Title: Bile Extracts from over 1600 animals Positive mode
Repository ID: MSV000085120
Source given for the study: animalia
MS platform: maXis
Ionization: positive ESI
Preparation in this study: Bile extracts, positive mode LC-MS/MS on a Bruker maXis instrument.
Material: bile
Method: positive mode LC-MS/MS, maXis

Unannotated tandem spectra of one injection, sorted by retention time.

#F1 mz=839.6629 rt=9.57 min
tall (above 30% of base peak): 839.6653,226.9506
medium (5-30%): 319.2143,362.9172,294.9414,158.9655,430.9022,557.4136,613.4652,521.4540,320.2412,611.4504,837.6755,291.1676,640.5021,558.4218,837.6065,101.0817,559.4396,549.4734,266.1366,639.4788,782.6223,238.1535,465.7234,614.4693,135.0079,293.1930,583.4200,431.8345,251.2072,255.1646

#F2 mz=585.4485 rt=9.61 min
tall (above 30% of base peak): 585.4522
medium (5-30%): 158.9674,529.3608,226.9538,512.3463,244.9845
short (below 5%): 511.3777,167.0659,184.8861,284.3025,200.9510,245.9426,198.9841,315.0043

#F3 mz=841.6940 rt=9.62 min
tall (above 30% of base peak): 841.6896,839.6683,226.9523
medium (5-30%): 319.2141,362.9371,585.4286,238.1428,158.9694,639.4702,320.2089,336.9265,557.4150,293.2164,558.4127,613.4843,301.2117,555.3487,294.9445,200.9509,123.1192,557.3837,293.0966,349.2335,545.4500,227.9568,614.4680,431.9179,477.3089,611.4775,95.0906,346.2408

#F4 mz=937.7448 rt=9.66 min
tall (above 30% of base peak): 937.7502
medium (5-30%): 226.9541,935.7271,335.2268,655.4995,655.4479,933.2204,868.7095,641.5150,362.9164,934.7419,657.5120,867.7142,319.2206,934.1779,867.6652,346.2459,934.2361
short (below 5%): 336.1855,336.2213,430.9000,933.7209,804.6438,333.1920,644.5439,659.5042,656.4977,869.6882,336.9149,363.2199,639.4757,803.6562,320.2256,216.9299,658.4867,642.5106

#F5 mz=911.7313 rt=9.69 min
tall (above 30% of base peak): 911.7308
medium (5-30%): 335.2197,909.7111,629.4652,655.4847
short (below 5%): 656.4922,226.9554,336.2094,337.2274,615.4924,319.2159,841.6948,630.4870,200.9537,841.6578,216.9318,842.6865,333.2067,657.4747,630.4354,239.2192,655.4346,627.4207,629.3828,657.5443,599.4957,631.4638,604.4276,613.4744,336.9292,577.5103,908.7350,840.6661,321.2204,842.6045,340.2796

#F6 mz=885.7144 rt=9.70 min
tall (above 30% of base peak): 885.7101
medium (5-30%): 883.6919,335.2166,629.4482,629.4858,630.4743,883.7826,883.5833,226.9471
short (below 5%): 158.9627,333.1971,818.6606,631.5064,817.6851,551.5143,816.6716,627.4526,277.2155,270.9838,149.1515,552.5063,883.8323,281.1411,339.2439,337.2341,573.3875,285.2000,335.1686,817.5109,882.6630,336.2245,658.5026,651.8437,135.0105,410.8542,262.1523

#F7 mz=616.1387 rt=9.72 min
tall (above 30% of base peak): 616.1384
short (below 5%): 357.0649,358.0683,301.0581,241.0944,356.0717,239.0952,287.0085,240.0962,167.0582,359.0629,299.0596,285.0100,300.0652,302.0583,242.0961,355.0722,168.0589,169.0542,286.0124,420.9932,288.0085,421.9843

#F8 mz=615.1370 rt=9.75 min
tall (above 30% of base peak): 615.1365
medium (5-30%): 357.0660
short (below 5%): 239.0943,356.0695,358.0680,355.0670,301.0589,299.0614,241.0912,285.0081,287.0086,167.0574,240.0939,300.0615,420.9930,286.0083,169.0561,168.0596,417.0397,359.0601,346.9752,421.9959,221.0850,419.9919,418.9944,149.0467,305.0132,302.0579,288.0083,375.0762,242.0956,223.0816,303.0235,304.0172,283.0494,225.0415

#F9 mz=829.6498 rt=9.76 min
tall (above 30% of base peak): 829.6512,225.1101
medium (5-30%): 545.3784,547.3933,226.9504,216.9225,546.3867,548.3951
short (below 5%): 627.5333,605.5543,523.3902,226.1166,649.5131,125.1004,200.9545,226.0970,420.8750,184.0717,352.8849,158.9598,270.9749,123.1253,701.5869,146.9677,169.1076,294.9260,362.9013,253.1418,107.0735,574.5600,628.5695,827.6559

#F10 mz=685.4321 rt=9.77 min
tall (above 30% of base peak): 685.4321

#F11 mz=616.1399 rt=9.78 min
tall (above 30% of base peak): 616.1381
medium (5-30%): 357.0640,358.0688,241.0931,167.0602
short (below 5%): 240.0984,239.0984,356.0683,285.0109,169.0564,300.0629,301.0567,359.0642,286.0099,421.9906,288.0016,287.0076,302.0576,355.0601,299.0627,242.0918,221.0891,420.9871,304.0233,226.9541,225.0391,303.0538,168.0584,303.0219,303.0058,346.9702,270.9783,223.0486,422.9774,377.0609,376.0768

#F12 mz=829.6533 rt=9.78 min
tall (above 30% of base peak): 829.6548
medium (5-30%): 166.0991,545.3802,225.1099,226.9509,547.3994,546.3616,165.1204,546.4002,216.9289,605.5563,523.3958,146.9880,203.1351,168.1173,525.4099,827.6696,548.3343,169.0775,223.0904
short (below 5%): 827.5184,184.0675,167.0723,227.9572,548.4042,218.9153,547.3293,574.4010,254.1420,352.8710,686.4489,703.6064,119.0944,202.9938,627.5350,134.0091

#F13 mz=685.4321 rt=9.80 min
tall (above 30% of base peak): 685.4321

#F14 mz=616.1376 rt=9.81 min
tall (above 30% of base peak): 616.1406
medium (5-30%): 301.0595,357.0621,167.0596,240.0923,241.0933,359.0659,358.0637,356.0733,239.0985,287.0142,420.9913
short (below 5%): 168.0575,422.9933,169.0424,304.0236,303.0188,299.0629,375.0685,300.0565,302.0547,286.0008,305.0207,285.0068,242.0935,421.9810,226.9525,355.0664,222.0861,221.0845,269.9842,305.9961,418.0178,376.0691,288.0172,150.0468

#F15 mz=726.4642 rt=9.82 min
tall (above 30% of base peak): 685.4320,686.4362
medium (5-30%): 687.4388

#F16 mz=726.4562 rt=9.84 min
tall (above 30% of base peak): 685.4301,686.4352
medium (5-30%): 687.4383

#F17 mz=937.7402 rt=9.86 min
tall (above 30% of base peak): 937.7482,335.2183
medium (5-30%): 935.7286,935.6870,273.0890,641.4960,656.4868,867.6952,319.2274,655.4722,934.7366,200.9545,226.9528,868.7166,278.1920,218.9226,657.4922,639.4801,803.6458,258.9240,276.2668,869.7202,363.2098,362.9233,346.2334,656.4315
short (below 5%): 657.4453,868.6534,933.6380,272.2054,216.9238,493.4085,664.5349,109.1089,335.1650,342.9056

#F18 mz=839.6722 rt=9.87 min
tall (above 30% of base peak): 839.6699,226.9544,317.2078
medium (5-30%): 583.4374,584.4373,158.9648,611.4744,362.9261,317.1718,639.4958,701.5980,226.9128,294.9405,318.2111,319.2125,560.4108,585.4290,216.9250,612.4650,345.2351
short (below 5%): 109.1106,557.4219,190.1408,430.9050,125.1006,174.0963,836.5773,227.9531,685.2587,363.9225,611.3812

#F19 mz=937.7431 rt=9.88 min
tall (above 30% of base peak): 937.7452
medium (5-30%): 335.2227,226.9504,655.4793,273.0895,935.7178,656.5076,319.2217,337.2421,577.5176,935.6348,336.2226,655.4030
short (below 5%): 362.9181,641.5238,278.1908,866.7125,658.5165,685.4131,336.1977,365.2223,321.2383,933.6367,684.4756,933.7531,333.1788,294.9346,656.4407,867.7120,934.7544,685.5082,867.6565,745.5106,339.2568,657.5241,868.6951

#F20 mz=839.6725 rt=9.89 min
tall (above 30% of base peak): 839.6737,226.9534,317.2092
medium (5-30%): 583.4308,291.1817,158.9691,226.9206,612.4525,613.4726,611.4684,362.9167,430.9375,318.2075,319.2089,184.0760
short (below 5%): 837.5869,702.6122,293.1337,173.0688,263.1781,686.4162,559.4381,294.9166,243.9538,321.2189,218.9256,135.1220,584.4364,559.3992,338.2426,293.9589,456.9463,545.4716,642.4375,767.5961,182.1651

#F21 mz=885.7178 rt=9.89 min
tall (above 30% of base peak): 226.9559,335.2072,883.6660,883.7031,629.4599
medium (5-30%): 200.9591,630.4530,815.6468,216.9235,336.2284,883.5792,158.9481,817.6680,629.3877,227.9478,337.2337,627.4319,307.1840,685.4216,224.2429,270.9761,627.4667,430.8886,686.4423,420.8969,629.3224,306.1408,817.6268,216.8811,463.2138,352.8958,440.3445,601.3630,146.9898,249.1131,601.4032

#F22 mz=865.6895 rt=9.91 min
tall (above 30% of base peak): 865.6992,317.2048
medium (5-30%): 583.4388,292.1547,226.9521,637.4484,392.8789,638.4879,584.3931,292.1301,729.6199,863.6655,319.2210,611.4639,612.4003,198.1312,586.4726,549.4647
short (below 5%): 245.0560,571.4460,728.5988,216.8972,609.4318,615.4318,612.4456,269.9921,203.1303,582.4412,742.5450

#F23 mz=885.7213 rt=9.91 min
tall (above 30% of base peak): 885.7135,226.9516,883.7034,158.9652
medium (5-30%): 335.2159,629.4659,336.2257,883.6030,685.4186,815.6488,270.9459,882.5500,816.6639,817.6864,337.2251,631.5035,351.2307,630.4763,135.0110,881.7291
short (below 5%): 354.8772,420.8764,335.2611,549.4860,253.1417,630.2811,657.4141,281.1203,607.5552,632.4900,224.2422,615.4927,817.4991

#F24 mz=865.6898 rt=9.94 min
tall (above 30% of base peak): 865.6877,317.2066
medium (5-30%): 226.9484,583.4329,201.0778,639.4899,319.2278,612.4503,318.2217,291.1927
short (below 5%): 609.4587,641.4735,862.6627,727.6062,158.9691,397.0142,863.5782,151.1143,640.4925,611.4485,613.4681,796.5663,205.1354,216.9165,637.4889,278.2088,484.9403,583.3983,728.5892

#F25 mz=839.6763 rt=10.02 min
tall (above 30% of base peak): 839.6737
medium (5-30%): 226.9532,362.9222,430.9201
short (below 5%): 317.2004,498.8899,837.6325,430.8893,158.9676,363.9279,566.9109,294.9418,318.2103,371.0964,355.0732,356.0532,447.1162,371.0747,584.4151,585.4366,362.8342,226.9115,357.0245,583.4283,701.5930,216.9184,611.4456,300.0585,509.0304,223.0565,227.9519,336.9340,266.9892,224.0680

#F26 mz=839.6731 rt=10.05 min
tall (above 30% of base peak): 839.6677
medium (5-30%): 430.9138,362.9228,226.9416
short (below 5%): 318.2018,294.9039,317.1995,583.4399,158.9646,566.8575,835.4582,227.9382,277.2016,374.1153,216.9084,498.8791,294.9342,583.3828,611.4629,372.8291,771.6168,245.0057,207.9884,410.8852,613.4164

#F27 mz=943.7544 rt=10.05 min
tall (above 30% of base peak): 943.7620,941.7405,940.7668,367.2477,939.7319
medium (5-30%): 226.9576,365.2266,368.2408,397.2696,395.2369,687.5096,281.1407,656.4445,657.4968,335.2161,661.5018,685.5008,362.9304,360.2336,940.6203,336.1793,472.8811,939.4535,319.1748,912.6711,322.1650,659.4492,404.2723
short (below 5%): 883.7078,913.6859

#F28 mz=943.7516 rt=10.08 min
tall (above 30% of base peak): 940.7581,941.7336,939.7653,367.2457
medium (5-30%): 226.9532,687.5381,365.2225,397.2562,939.6757,135.0099,365.1909,363.2125,336.9301,691.5093,658.4877,687.4361,659.4453,940.6259,366.2413,656.4882,689.5009,149.0887,368.2496,685.4426,396.2341,107.0627,687.4993,657.5180,413.2948,657.4642,337.2213,661.5010,276.2069,771.5608,885.7296,98.1151

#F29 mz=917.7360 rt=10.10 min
tall (above 30% of base peak): 917.7478,914.7411
medium (5-30%): 915.7208,913.7427,365.2225,367.2460,226.9416,226.9611,848.6606,914.6451,337.2148,661.5096,398.2667,849.6789,369.8837,661.5533,659.4869,631.5095,107.9757,257.1433,659.4009,913.6675,630.4544,216.9175,691.5246,579.4289,662.4971,184.0741,661.4341
short (below 5%): 239.2451,368.2539,914.1218,313.1612,320.2245

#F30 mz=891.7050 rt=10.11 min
tall (above 30% of base peak): 891.7054
medium (5-30%): 317.2057,887.7147,888.7347,637.4842,887.6713,889.7524,226.9531,318.2008,611.4669,281.1364,612.4868,319.2125,635.4575,575.5010,612.4041,420.9016,609.4072,219.1954,597.4944
short (below 5%): 135.0050,347.2183,825.6874,605.4679,294.9327,133.0947,179.1722,825.5059,854.5895,226.9251,299.1932,819.4456
